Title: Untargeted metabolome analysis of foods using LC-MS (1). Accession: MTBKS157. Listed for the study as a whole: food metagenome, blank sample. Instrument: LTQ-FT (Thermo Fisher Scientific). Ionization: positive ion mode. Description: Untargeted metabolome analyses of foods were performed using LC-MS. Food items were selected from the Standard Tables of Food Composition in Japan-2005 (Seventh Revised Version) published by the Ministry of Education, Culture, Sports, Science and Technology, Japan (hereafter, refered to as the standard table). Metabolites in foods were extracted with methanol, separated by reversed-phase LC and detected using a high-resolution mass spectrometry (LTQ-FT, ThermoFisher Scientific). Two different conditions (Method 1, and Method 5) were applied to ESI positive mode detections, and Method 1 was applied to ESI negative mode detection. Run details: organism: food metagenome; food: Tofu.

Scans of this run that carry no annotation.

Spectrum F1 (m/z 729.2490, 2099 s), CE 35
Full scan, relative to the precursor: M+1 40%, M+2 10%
295.1694 : 5.4
296.2268 : 4.9
433.2319 : 5.5
434.1404 : 5.3
595.4302 : 6.4
648.5744 : 5.6
649.5956 : 7.8
654.1227 : 100.0
654.9502 : 4.3
671.8567 : 27.2
672.5921 : 10.1
700.5741 : 5.2
711.2239 : 5.6
716.4360 : 8.9
720.8562 : 6.1

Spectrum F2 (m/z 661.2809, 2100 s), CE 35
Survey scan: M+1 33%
278.0750 : 6.5
295.2040 : 25.8
305.1797 : 15.5
399.1104 : 6.1
427.1951 : 9.6
430.2169 : 8.1
439.8755 : 10.4
443.1086 : 6.2
498.4202 : 6.8
499.4013 : 7.0
510.0961 : 8.0
528.4682 : 7.4
566.2838 : 9.8
570.1360 : 9.1
576.9459 : 15.4
587.4793 : 13.6
606.9027 : 11.2
608.9081 : 22.5
611.8637 : 9.5
615.2545 : 6.2
617.7480 : 13.9
618.7900 : 20.3
623.7225 : 12.6
625.2829 : 6.0
630.0540 : 13.8
638.8858 : 100.0
639.7500 : 21.1
640.5544 : 11.4
641.2830 : 22.4
642.1922 : 34.9
643.2416 : 19.8
644.2478 : 6.5
647.7000 : 37.3
648.9016 : 23.8
651.1592 : 15.4
652.2280 : 22.7

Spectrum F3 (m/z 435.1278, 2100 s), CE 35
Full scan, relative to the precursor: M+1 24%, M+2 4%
297.1498 : 4.4
389.1717 : 26.1
390.1659 : 28.1
417.1014 : 100.0
418.1427 : 72.8

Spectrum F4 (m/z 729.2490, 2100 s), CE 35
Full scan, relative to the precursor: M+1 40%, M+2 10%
296.1763 : 9.3
461.3984 : 8.3
499.1290 : 17.5
536.1611 : 16.9
545.9303 : 11.3
565.9991 : 10.5
597.6270 : 9.5
600.0850 : 29.0
634.5020 : 13.7
635.4917 : 20.7
650.4553 : 58.8
651.5593 : 11.1
654.7900 : 100.0
656.8978 : 33.4
664.7089 : 17.9
665.6345 : 28.5
669.4623 : 7.3
672.7183 : 46.6
680.5203 : 8.9
684.7960 : 26.4
695.9813 : 41.2
697.0112 : 22.0
704.3727 : 17.5
707.0490 : 36.6
709.3690 : 10.7
711.1512 : 22.1
712.3137 : 43.4
713.1081 : 21.3
714.2712 : 13.6
715.0912 : 28.7
715.7148 : 58.4
716.3257 : 19.0
717.5273 : 16.1
718.5333 : 43.3
720.0278 : 34.0
721.2560 : 48.1

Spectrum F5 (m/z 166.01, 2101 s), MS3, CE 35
119.9284 : 100.0
148.9489 : 9.9

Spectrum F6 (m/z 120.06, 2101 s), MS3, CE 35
93.0284 : 100.0
103.2153 : 77.0

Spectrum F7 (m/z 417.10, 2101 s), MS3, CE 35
297.0983 : 6.4
389.1949 : 100.0

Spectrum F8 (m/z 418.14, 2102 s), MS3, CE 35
298.0728 : 7.3
390.0814 : 100.0

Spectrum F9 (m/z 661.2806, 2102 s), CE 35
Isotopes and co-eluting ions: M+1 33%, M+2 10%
197.7800 : 10.4
235.9862 : 9.7
249.2256 : 16.0
295.1185 : 100.0
314.2701 : 10.6
376.1595 : 9.5
435.7129 : 16.3
455.1691 : 15.8
485.4803 : 31.4
499.4149 : 15.1
500.4578 : 9.4
501.8192 : 38.3
503.2247 : 20.1
554.2710 : 9.2
560.5359 : 12.3
561.1508 : 9.2
564.3333 : 19.3
573.1826 : 15.7
596.0712 : 39.6
603.7200 : 28.1
607.6126 : 14.8
611.0897 : 35.5
612.2088 : 17.6
616.9056 : 15.5
626.1207 : 30.7
629.3414 : 54.5
630.2973 : 12.1
632.8948 : 12.1
634.7732 : 69.4
636.0679 : 33.5
641.7598 : 33.4
649.0969 : 40.0
650.5278 : 57.4
651.9526 : 36.8
653.0321 : 80.4
653.9317 : 12.0

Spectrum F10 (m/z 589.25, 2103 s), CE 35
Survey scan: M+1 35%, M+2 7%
166.0169 : 4.2
228.9414 : 4.3
295.0784 : 100.0
296.2263 : 55.8
310.1459 : 4.8
425.3934 : 4.9
524.9855 : 4.6
542.2015 : 12.3
556.2395 : 5.2
558.0005 : 25.5
559.5659 : 7.7
563.4659 : 11.9
570.7834 : 11.6

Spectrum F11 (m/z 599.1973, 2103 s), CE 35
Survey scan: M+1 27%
220.2391 : 4.2
295.2172 : 100.0
406.3676 : 4.8
485.8407 : 6.1
538.1476 : 11.1
540.8290 : 4.9
546.4531 : 4.6
562.9454 : 6.3
566.8512 : 6.2
577.6155 : 13.5
578.4872 : 7.2
580.3417 : 8.0
581.3071 : 4.6
585.8692 : 5.9
588.4667 : 8.6
589.2234 : 5.0
590.3209 : 8.9

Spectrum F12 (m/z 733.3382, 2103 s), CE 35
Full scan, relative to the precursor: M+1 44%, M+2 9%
295.1143 : 100.0
516.8690 : 5.9
548.4702 : 4.6
567.0004 : 7.3
575.7751 : 4.2
686.0555 : 9.4
688.2089 : 9.8
698.2691 : 4.9
705.0613 : 7.3
706.8242 : 5.9
714.4266 : 7.8
715.3121 : 4.3
715.9349 : 4.4
717.9948 : 7.5
721.4687 : 12.3

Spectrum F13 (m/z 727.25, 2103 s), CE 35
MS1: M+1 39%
295.1696 : 100.0
431.5251 : 8.6
433.1161 : 90.9
482.0446 : 6.2
513.4653 : 13.8
523.3439 : 11.4
525.4868 : 13.3
544.1596 : 5.8
545.6031 : 7.0
559.3489 : 12.9
563.5418 : 12.3
566.8826 : 7.3
586.1059 : 17.0
591.9805 : 19.6
618.0096 : 6.9
620.1703 : 12.7
622.6736 : 12.2
628.0440 : 26.8
659.8745 : 7.3
674.8273 : 8.4
675.7056 : 16.4
678.5582 : 58.2
684.4696 : 11.9
691.2641 : 7.3
695.7392 : 16.1
700.5462 : 13.0
701.6531 : 18.2
703.7452 : 6.5
706.1976 : 33.1
707.8100 : 9.3
709.3864 : 10.8
710.4077 : 8.2
712.4124 : 7.6
715.2653 : 7.9
716.1166 : 8.0
717.6630 : 11.9

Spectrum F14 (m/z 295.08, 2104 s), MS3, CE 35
120.0530 : 9.4
166.0622 : 100.0
232.0191 : 4.4
249.2429 : 5.3
277.1245 : 6.8

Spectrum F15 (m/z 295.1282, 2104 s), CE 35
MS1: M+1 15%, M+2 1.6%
120.0141 : 12.9
120.9968 : 4.9
165.9991 : 100.0
167.0118 : 41.0
278.1019 : 8.5
279.1977 : 5.5

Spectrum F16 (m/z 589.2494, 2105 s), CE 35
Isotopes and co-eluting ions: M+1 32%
295.1692 : 100.0

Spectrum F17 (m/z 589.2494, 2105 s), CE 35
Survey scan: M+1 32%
278.0938 : 14.1
295.2059 : 67.1
296.1605 : 100.0
509.0002 : 4.8
510.4297 : 11.0
546.0137 : 14.1
556.9659 : 11.6
570.6689 : 17.1
572.4240 : 4.1

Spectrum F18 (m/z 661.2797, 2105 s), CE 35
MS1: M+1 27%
295.2198 : 78.6
304.9707 : 26.4
392.3953 : 24.2
397.3532 : 9.9
428.3314 : 33.4
438.1157 : 42.1
447.1478 : 13.0
465.1804 : 21.3
472.4014 : 22.1
503.2843 : 45.1
504.1487 : 9.2
512.4041 : 9.7
531.3753 : 15.7
570.6430 : 9.2
583.0131 : 27.5
590.8698 : 11.8
596.0858 : 19.3
596.9542 : 22.4
610.8513 : 35.6
613.0271 : 13.5
619.7459 : 9.6
620.4705 : 12.1
623.5923 : 41.7
625.3906 : 9.2
626.6441 : 50.2
630.4493 : 51.3
632.5884 : 12.5
634.4458 : 31.1
636.5480 : 42.5
637.7503 : 19.9
638.8544 : 35.4
642.0606 : 66.1
649.5342 : 44.6
650.6760 : 100.0
651.4127 : 12.8
653.1816 : 30.4

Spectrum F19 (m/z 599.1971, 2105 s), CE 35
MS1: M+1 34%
295.1591 : 100.0
554.0109 : 4.1
562.6774 : 4.2
581.2991 : 5.6
587.9318 : 6.4
588.5934 : 4.4
589.9639 : 6.9

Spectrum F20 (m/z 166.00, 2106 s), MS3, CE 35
119.9335 : 100.0
148.9405 : 11.3

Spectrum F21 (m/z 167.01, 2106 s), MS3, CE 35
120.0047 : 15.3
121.0153 : 100.0
149.9234 : 8.6

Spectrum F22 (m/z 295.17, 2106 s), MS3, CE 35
120.0064 : 11.2
166.0699 : 100.0
278.1861 : 8.7

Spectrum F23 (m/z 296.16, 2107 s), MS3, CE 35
121.0063 : 100.0

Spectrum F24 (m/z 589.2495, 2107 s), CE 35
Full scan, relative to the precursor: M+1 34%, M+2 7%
295.0984 : 100.0

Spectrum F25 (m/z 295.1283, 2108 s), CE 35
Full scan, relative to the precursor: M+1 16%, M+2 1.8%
119.9829 : 12.8
165.9823 : 100.0
166.9686 : 34.6
278.1387 : 9.8
279.0955 : 4.8

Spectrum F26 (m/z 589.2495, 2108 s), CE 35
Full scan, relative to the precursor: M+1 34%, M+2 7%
295.0803 : 100.0
296.2516 : 6.1
557.8306 : 6.9
559.6424 : 5.5
571.8212 : 5.1
572.6173 : 9.3
573.6127 : 7.9
575.2447 : 4.4

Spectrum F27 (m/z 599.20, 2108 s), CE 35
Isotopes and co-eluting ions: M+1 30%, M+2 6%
295.2437 : 100.0
486.8104 : 5.2
495.9105 : 4.1
571.6539 : 6.5
578.3489 : 4.4
580.8425 : 7.1
589.6786 : 5.4

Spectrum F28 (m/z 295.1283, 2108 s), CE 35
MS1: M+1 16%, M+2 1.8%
119.9754 : 13.5
121.0313 : 13.7
166.0681 : 89.8
167.0252 : 100.0
168.0416 : 45.5
279.1458 : 15.3
280.1512 : 12.6

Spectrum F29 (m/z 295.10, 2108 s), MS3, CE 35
120.0204 : 15.0
166.0778 : 100.0
278.1894 : 8.6

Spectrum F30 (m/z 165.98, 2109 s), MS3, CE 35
120.0241 : 100.0
148.8723 : 9.8

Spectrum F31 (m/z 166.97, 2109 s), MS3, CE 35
120.0615 : 15.2
120.9669 : 100.0
149.8949 : 11.5

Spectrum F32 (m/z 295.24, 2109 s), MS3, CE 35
120.0818 : 14.9
165.9610 : 100.0
278.1754 : 7.0

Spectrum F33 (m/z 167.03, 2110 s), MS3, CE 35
120.0018 : 15.9
121.0623 : 100.0
150.0172 : 7.4

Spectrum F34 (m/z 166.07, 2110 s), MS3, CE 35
119.9288 : 100.0
148.8835 : 6.9

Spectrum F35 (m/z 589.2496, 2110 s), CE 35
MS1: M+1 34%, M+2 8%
295.1151 : 100.0

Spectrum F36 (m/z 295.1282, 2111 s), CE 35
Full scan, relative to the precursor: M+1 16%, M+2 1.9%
120.0519 : 13.6
121.0014 : 5.2
166.0122 : 100.0
166.9994 : 45.8
278.1490 : 9.4
279.1327 : 6.7

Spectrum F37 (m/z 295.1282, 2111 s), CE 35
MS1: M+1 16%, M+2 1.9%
119.9660 : 12.7
120.9777 : 8.3
166.0145 : 77.1
166.9947 : 100.0
168.0550 : 48.0
279.1249 : 13.2
280.0956 : 12.2

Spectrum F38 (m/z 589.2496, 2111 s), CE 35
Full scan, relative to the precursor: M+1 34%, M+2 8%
229.1050 : 10.5
230.8770 : 21.5
261.3042 : 6.2
295.1315 : 100.0
296.2352 : 86.9
297.3198 : 83.0
437.9350 : 5.6
462.0403 : 22.5
476.4258 : 22.6
490.9273 : 14.5
557.8878 : 8.3
569.0715 : 68.7

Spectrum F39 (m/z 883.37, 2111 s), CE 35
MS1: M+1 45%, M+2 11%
296.7795 : 5.1
383.3757 : 4.3
464.2988 : 9.0
502.5391 : 17.1
504.2487 : 7.4
510.3956 : 14.2
515.1126 : 9.5
581.5363 : 12.5
582.5656 : 13.0
589.5403 : 13.9
615.9493 : 7.2
665.2563 : 9.6
695.8054 : 11.7
722.7897 : 6.3
751.4869 : 12.0
770.5856 : 35.8
782.6274 : 10.7
790.0847 : 41.7
823.5057 : 31.0
839.9079 : 8.4
846.5698 : 66.9
855.5253 : 15.6
861.1976 : 26.9
867.5515 : 77.3
869.6489 : 60.8
871.3685 : 100.0

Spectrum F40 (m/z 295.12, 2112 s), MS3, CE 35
119.9603 : 13.8
166.0508 : 100.0
278.2347 : 7.1
